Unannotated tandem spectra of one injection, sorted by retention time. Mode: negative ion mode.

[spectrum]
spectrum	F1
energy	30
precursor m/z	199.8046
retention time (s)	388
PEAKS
75.0088 : 2;
99.9256 : 7;
162.8386 : 44;
164.8357 : 40;
197.1700 : 2;
199.8046 : 100

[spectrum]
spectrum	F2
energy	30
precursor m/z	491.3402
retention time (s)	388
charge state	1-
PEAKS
433.2618 : 100;
434.2634 : 6

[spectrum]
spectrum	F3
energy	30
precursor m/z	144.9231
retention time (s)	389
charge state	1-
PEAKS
100.9333 : 100

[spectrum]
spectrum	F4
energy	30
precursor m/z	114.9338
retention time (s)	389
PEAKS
41.9985 : 1;
97.9314 : 2;
99.9255 : 8;
114.9338 : 100

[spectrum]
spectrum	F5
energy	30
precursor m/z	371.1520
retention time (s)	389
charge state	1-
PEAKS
100.9334 : 100

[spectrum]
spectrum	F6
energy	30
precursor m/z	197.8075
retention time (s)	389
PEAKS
160.8418 : 27;
162.8387 : 71;
197.8076 : 100

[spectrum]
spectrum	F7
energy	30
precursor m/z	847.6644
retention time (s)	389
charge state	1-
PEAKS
100.9333 : 5;
271.2270 : 100

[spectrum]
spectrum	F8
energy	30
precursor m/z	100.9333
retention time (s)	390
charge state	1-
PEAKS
99.9255 : 1;
100.9333 : 100

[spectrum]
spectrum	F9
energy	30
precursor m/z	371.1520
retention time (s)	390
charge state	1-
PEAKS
100.9333 : 100;
101.9335 : 58

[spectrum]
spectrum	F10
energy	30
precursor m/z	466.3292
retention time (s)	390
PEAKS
78.9591 : 1;
96.9598 : 5;
116.9285 : 2;
140.0115 : 4;
405.2760 : 5;
423.2874 : 1;
466.3225 : 100

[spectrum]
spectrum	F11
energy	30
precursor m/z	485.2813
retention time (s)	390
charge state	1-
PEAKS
53.9212 : 4;
100.9334 : 5;
116.9286 : 5;
200.8585 : 1;
261.8821 : 1;
285.1768 : 1;
485.2815 : 100

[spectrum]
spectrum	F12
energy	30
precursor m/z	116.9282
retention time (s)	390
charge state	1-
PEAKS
99.9255 : 2;
116.9283 : 100

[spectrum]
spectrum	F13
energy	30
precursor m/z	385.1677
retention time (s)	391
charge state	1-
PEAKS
100.9334 : 31;
116.9282 : 100;
140.9283 : 9;
158.9388 : 13;
323.1676 : 42;
341.1780 : 5;
367.1567 : 5;
385.1676 : 38

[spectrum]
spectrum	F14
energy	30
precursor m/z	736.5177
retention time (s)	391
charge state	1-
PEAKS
100.9334 : 1;
116.9284 : 1;
144.9232 : 1;
687.5450 : 1;
700.2948 : 1;
736.5151 : 100

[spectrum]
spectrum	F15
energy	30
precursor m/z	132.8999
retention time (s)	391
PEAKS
100.9334 : 22;
115.9204 : 100;
132.9000 : 47

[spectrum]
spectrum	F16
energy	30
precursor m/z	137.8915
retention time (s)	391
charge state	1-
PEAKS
93.0346 : 1;
137.8914 : 100

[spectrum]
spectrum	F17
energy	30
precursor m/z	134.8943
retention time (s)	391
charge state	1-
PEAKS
134.8678 : 2;
134.8943 : 100;
134.9155 : 1;
134.9211 : 1

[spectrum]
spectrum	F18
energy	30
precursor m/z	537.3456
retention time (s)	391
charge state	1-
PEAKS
61.9883 : 29;
86.8989 : 9;
96.9599 : 17;
100.9339 : 11;
116.9283 : 11;
235.2760 : 8;
283.2631 : 16;
372.7200 : 8;
433.2616 : 100;
434.2652 : 9;
455.3151 : 35

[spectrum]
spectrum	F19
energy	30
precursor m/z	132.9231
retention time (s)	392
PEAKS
100.9334 : 22;
115.9204 : 100;
132.9229 : 42

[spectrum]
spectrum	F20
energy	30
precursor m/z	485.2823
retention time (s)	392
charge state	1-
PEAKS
53.9212 : 4;
80.9646 : 1;
100.9332 : 4;
116.9281 : 4;
200.8583 : 1;
394.6869 : 1;
485.2813 : 100

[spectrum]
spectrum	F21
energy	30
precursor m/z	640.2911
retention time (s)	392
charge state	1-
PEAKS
116.9282 : 100

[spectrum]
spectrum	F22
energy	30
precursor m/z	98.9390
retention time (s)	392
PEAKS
97.9311 : 1;
98.9389 : 100

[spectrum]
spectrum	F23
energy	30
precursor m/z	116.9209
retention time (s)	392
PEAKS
99.9256 : 100

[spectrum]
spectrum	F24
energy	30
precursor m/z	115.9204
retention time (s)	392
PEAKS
99.9256 : 3;
115.9204 : 100

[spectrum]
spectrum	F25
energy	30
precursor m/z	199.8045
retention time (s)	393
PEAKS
99.9257 : 7;
162.8387 : 46;
164.8356 : 38;
199.8045 : 100

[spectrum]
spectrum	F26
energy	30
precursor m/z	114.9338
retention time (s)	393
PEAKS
97.9313 : 2;
99.9256 : 10;
114.9338 : 100

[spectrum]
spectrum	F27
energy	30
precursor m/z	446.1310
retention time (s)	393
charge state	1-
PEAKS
103.9125 : 5;
118.8995 : 100;
119.9075 : 19;
378.3010 : 9

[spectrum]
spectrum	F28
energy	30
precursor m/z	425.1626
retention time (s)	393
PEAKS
82.9442 : 7;
97.9311 : 65;
98.9390 : 100;
114.9338 : 31;
124.9550 : 7;
140.9495 : 4;
218.9965 : 4;
237.0072 : 5;
250.0145 : 5;
389.1434 : 5;
407.1508 : 5;
425.1626 : 11

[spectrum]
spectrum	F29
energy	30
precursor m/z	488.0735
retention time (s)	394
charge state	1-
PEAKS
160.8418 : 100;
453.1058 : 6;
488.0737 : 63

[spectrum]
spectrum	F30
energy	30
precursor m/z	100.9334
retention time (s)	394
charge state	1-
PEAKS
99.9256 : 1;
100.9334 : 100

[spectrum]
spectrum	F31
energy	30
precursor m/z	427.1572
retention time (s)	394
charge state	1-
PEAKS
83.9317 : 4;
84.9383 : 10;
85.9389 : 6;
86.9369 : 7;
99.9257 : 69;
100.9257 : 49;
100.9336 : 100;
101.9241 : 58;
101.9335 : 78;
102.9314 : 67;
116.0718 : 9;
116.9282 : 27;
117.9281 : 26;
118.9260 : 26;
126.9491 : 9;
127.9499 : 14;
236.0014 : 4;
253.0108 : 6;
262.0234 : 4;
335.4116 : 4;
365.2777 : 6;
393.1385 : 20;
411.1496 : 9;
413.0758 : 14;
419.7977 : 5

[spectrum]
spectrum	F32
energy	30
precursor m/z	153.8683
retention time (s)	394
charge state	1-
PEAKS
78.0678 : 1;
82.9481 : 1;
153.8683 : 100

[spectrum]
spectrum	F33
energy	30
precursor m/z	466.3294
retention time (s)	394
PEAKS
78.9592 : 17;
96.9599 : 100;
100.9336 : 19;
116.9280 : 35;
140.0116 : 74;
405.2764 : 92;
408.2311 : 14;
423.2887 : 14

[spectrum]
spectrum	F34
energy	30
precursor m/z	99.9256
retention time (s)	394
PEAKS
83.9309 : 3;
99.9256 : 100

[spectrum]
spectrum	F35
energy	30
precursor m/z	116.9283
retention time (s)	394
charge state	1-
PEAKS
99.9256 : 1;
116.9283 : 100

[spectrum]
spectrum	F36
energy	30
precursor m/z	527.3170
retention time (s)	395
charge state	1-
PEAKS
80.9651 : 12;
83.8918 : 6;
100.9338 : 8;
160.8420 : 22;
162.8389 : 9;
199.8502 : 20;
433.2611 : 100;
448.0299 : 7;
527.3122 : 64

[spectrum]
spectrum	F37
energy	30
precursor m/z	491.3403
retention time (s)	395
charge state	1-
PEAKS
297.2790 : 11;
434.2639 : 20;
435.2617 : 100;
436.2634 : 4

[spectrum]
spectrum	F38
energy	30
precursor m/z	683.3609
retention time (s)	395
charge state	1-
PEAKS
75.9306 : 4;
100.9332 : 1;
116.9283 : 2;
267.2333 : 1;
284.2596 : 1;
337.3459 : 1;
382.3672 : 1;
383.3509 : 3;
384.3581 : 1;
426.3935 : 1;
427.4013 : 1;
438.3945 : 1;
527.2795 : 1;
575.2689 : 1;
636.5926 : 1;
683.3606 : 100

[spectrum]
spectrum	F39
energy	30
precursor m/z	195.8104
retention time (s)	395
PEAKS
128.0099 : 13;
160.8417 : 85;
195.8105 : 100

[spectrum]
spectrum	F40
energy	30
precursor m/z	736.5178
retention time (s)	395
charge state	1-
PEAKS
100.9330 : 1;
116.9284 : 1;
687.5409 : 1;
736.5167 : 100

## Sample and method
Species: Mus musculus
MS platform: Thermo Orbitrap Exploris 120
Preparation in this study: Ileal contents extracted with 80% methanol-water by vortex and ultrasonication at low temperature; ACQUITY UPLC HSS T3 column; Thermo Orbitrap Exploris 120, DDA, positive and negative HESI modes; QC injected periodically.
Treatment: sodium fluoride (gavage)
Time: 8 weeks
Material: ileal contents
Extract: 80% methanol-water
Dose: 12 mg/kg
Strain: C57BL/6J
Dataset: High fluoride exposure disrupts the intestinal microbiota and induces intestinal barrier damage
